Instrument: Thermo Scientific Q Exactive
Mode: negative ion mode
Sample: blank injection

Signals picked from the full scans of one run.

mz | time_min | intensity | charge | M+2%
130.017 | 3.35 | 2.8e4 | - | -
156.001 | 3.37 | 9.9e4 | - | -
156.998 | 3.37 | 6.3e4 | - | -
181.135 | 3.37 | 6.2e4 | - | -
83.049 | 3.38 | 5.6e4 | - | -
121.072 | 3.38 | 5.5e4 | - | -
146.025 | 3.38 | 4.3e4 | - | -
165.056 | 3.38 | 3.1e4 | - | -
91.030 | 3.38 | 3.0e4 | - | -
298.156 | 3.38 | 2.9e4 | - | -
155.064 | 3.38 | 2.1e4 | - | -
180.038 | 3.38 | 2.0e4 | - | -
119.077 | 3.39 | 3.0e4 | - | -
85.974 | 3.39 | 2.7e4 | - | -
430.390 | 3.40 | 6.2e4 | - | -
158.956 | 3.40 | 2.1e4 | - | -
191.859 | 3.40 | 2.1e4 | - | -
205.160 | 3.41 | 6.0e4 | - | -
269.249 | 3.41 | 2.4e4 | - | -
301.217 | 3.42 | 4.7e4 | - | -
102.056 | 3.42 | 3.3e4 | - | -
163.076 | 3.42 | 2.7e4 | - | -
180.067 | 3.42 | 1.8e4 | - | -
101.061 | 3.43 | 1.7e5 | - | -
297.153 | 3.43 | 1.5e5 | - | -
108.046 | 3.43 | 4.0e4 | - | -
253.217 | 3.43 | 1.8e4 | - | -
281.249 | 3.44 | 6.4e4 | 1 | -
519.348 | 3.44 | 2.6e4 | - | -
151.061 | 3.45 | 6.5e4 | - | -
118.994 | 3.45 | 3.2e4 | - | -
199.170 | 3.46 | 2.1e5 | - | -
346.260 | 3.46 | 2.3e4 | - | -
220.991 | 3.47 | 2.3e4 | - | -
284.268 | 3.48 | 1.2e5 | - | -
157.006 | 3.48 | 2.9e4 | - | -
191.858 | 3.48 | 2.6e4 | - | -
287.150 | 3.48 | 2.0e4 | - | -
197.014 | 3.50 | 2.0e4 | - | -
158.871 | 3.50 | 1.9e4 | - | -
313.165 | 3.50 | 1.9e4 | - | -
177.092 | 3.51 | 3.6e4 | - | -
213.186 | 3.51 | 3.5e4 | - | -
119.077 | 3.51 | 3.4e4 | - | -
143.108 | 3.52 | 2.1e5 | - | -
185.155 | 3.52 | 5.3e4 | - | -
241.217 | 3.52 | 4.1e4 | - | -
171.139 | 3.53 | 1.8e5 | 1 | -
211.134 | 3.53 | 4.0e4 | - | -
180.926 | 3.53 | 2.9e4 | - | -
243.010 | 3.55 | 2.1e5 | - | -
129.092 | 3.55 | 1.0e5 | - | -
176.984 | 3.55 | 5.5e4 | - | -
139.998 | 3.55 | 2.4e4 | - | -
327.181 | 3.55 | 2.0e4 | - | -
294.179 | 3.55 | 1.8e4 | - | -
80.917 | 3.56 | 4.0e4 | - | -
166.984 | 3.56 | 3.1e4 | - | -
86.025 | 3.60 | 2.4e4 | - | -
141.071 | 3.62 | 2.0e5 | - | -
158.127 | 3.62 | 3.2e4 | - | -
295.264 | 3.62 | 2.2e4 | - | -
140.964 | 3.63 | 2.0e5 | - | -
140.994 | 3.63 | 5.4e4 | - | -
121.073 | 3.63 | 5.3e4 | - | -
189.861 | 3.63 | 4.7e4 | - | -
191.859 | 3.63 | 2.7e4 | - | -
169.834 | 3.63 | 2.5e4 | - | -
162.839 | 3.63 | 2.4e4 | - | -
160.842 | 3.63 | 2.3e4 | - | -
136.017 | 3.64 | 4.2e4 | - | -
121.039 | 3.64 | 2.7e4 | - | -
142.991 | 3.64 | 1.9e4 | - | -
167.837 | 3.66 | 3.2e4 | - | -
218.878 | 3.66 | 2.4e4 | - | -
460.330 | 3.66 | 1.9e4 | - | -
127.874 | 3.66 | 1.9e4 | - | -
220.873 | 3.66 | 1.8e4 | - | -
216.880 | 3.67 | 1.1e5 | - | -
241.156 | 3.67 | 3.6e4 | - | -
112.015 | 3.67 | 2.0e4 | - | -
303.233 | 3.68 | 2.2e4 | - | -
74.033 | 3.69 | 1.9e4 | - | -
218.876 | 3.70 | 3.0e4 | - | -
140.963 | 3.71 | 2.1e5 | - | -
120.988 | 3.71 | 6.2e4 | - | -
83.001 | 3.71 | 5.7e4 | - | -
118.994 | 3.71 | 3.2e4 | - | -
121.039 | 3.71 | 2.6e4 | - | -
124.052 | 3.71 | 2.3e4 | - | -
187.861 | 3.71 | 2.0e4 | - | -
146.021 | 3.71 | 2.0e4 | - | -
105.961 | 3.72 | 5.4e4 | - | -
140.994 | 3.72 | 3.5e4 | - | -
140.964 | 3.76 | 1.6e5 | - | -
83.049 | 3.76 | 5.7e4 | - | -
83.001 | 3.76 | 4.5e4 | - | -
120.988 | 3.76 | 4.4e4 | - | -
245.895 | 3.78 | 8.6e4 | - | -
141.070 | 3.79 | 2.0e5 | - | -
